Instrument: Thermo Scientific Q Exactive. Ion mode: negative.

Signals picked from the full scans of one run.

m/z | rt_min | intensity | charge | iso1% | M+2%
312.988 | 12.14 | 1.2e5 | - | - | -
158.033 | 12.14 | 5.1e4 | - | - | -
534.222 | 12.14 | 4.5e4 | - | - | -
331.097 | 12.14 | 4.2e4 | - | - | -
470.227 | 12.17 | 3.4e5 | - | - | -
145.030 | 12.17 | 1.2e5 | - | - | -
174.037 | 12.17 | 1.1e5 | - | - | -
219.009 | 12.17 | 1.0e5 | - | - | -
158.939 | 12.17 | 9.6e4 | - | - | -
207.058 | 12.17 | 9.5e4 | - | - | -
475.132 | 12.17 | 6.3e4 | - | - | -
469.224 | 12.17 | 5.2e4 | - | - | -
197.065 | 12.17 | 5.0e4 | - | - | -
265.002 | 12.17 | 4.8e4 | - | - | -
267.000 | 12.17 | 4.7e4 | - | - | -
196.025 | 12.17 | 4.2e4 | - | - | -
225.026 | 12.17 | 4.2e4 | - | - | -
76.039 | 12.19 | 2.4e5 | - | - | -
205.051 | 12.19 | 1.1e5 | - | - | -
246.065 | 12.19 | 7.3e4 | - | - | -
246.981 | 12.19 | 6.6e4 | - | - | -
240.155 | 12.19 | 6.1e4 | - | - | -
330.113 | 12.19 | 4.6e4 | - | - | -
263.012 | 12.19 | 4.1e4 | - | - | -
143.023 | 12.21 | 3.7e5 | - | - | -
301.151 | 12.21 | 1.3e5 | - | - | -
242.052 | 12.21 | 7.4e4 | - | - | -
118.927 | 12.21 | 4.8e4 | - | - | -
377.078 | 12.21 | 4.7e4 | - | - | -
116.043 | 12.21 | 3.8e4 | - | - | -
196.061 | 12.24 | 3.6e5 | - | - | -
131.090 | 12.24 | 3.6e5 | - | - | -
219.046 | 12.24 | 2.3e5 | - | - | -
223.155 | 12.24 | 2.1e5 | - | - | -
185.038 | 12.24 | 8.8e4 | - | - | -
343.065 | 12.24 | 8.6e4 | - | - | -
484.243 | 12.24 | 8.4e4 | - | - | -
130.134 | 12.24 | 7.8e4 | - | - | -
273.103 | 12.24 | 7.5e4 | - | - | -
128.004 | 12.24 | 6.6e4 | - | - | -
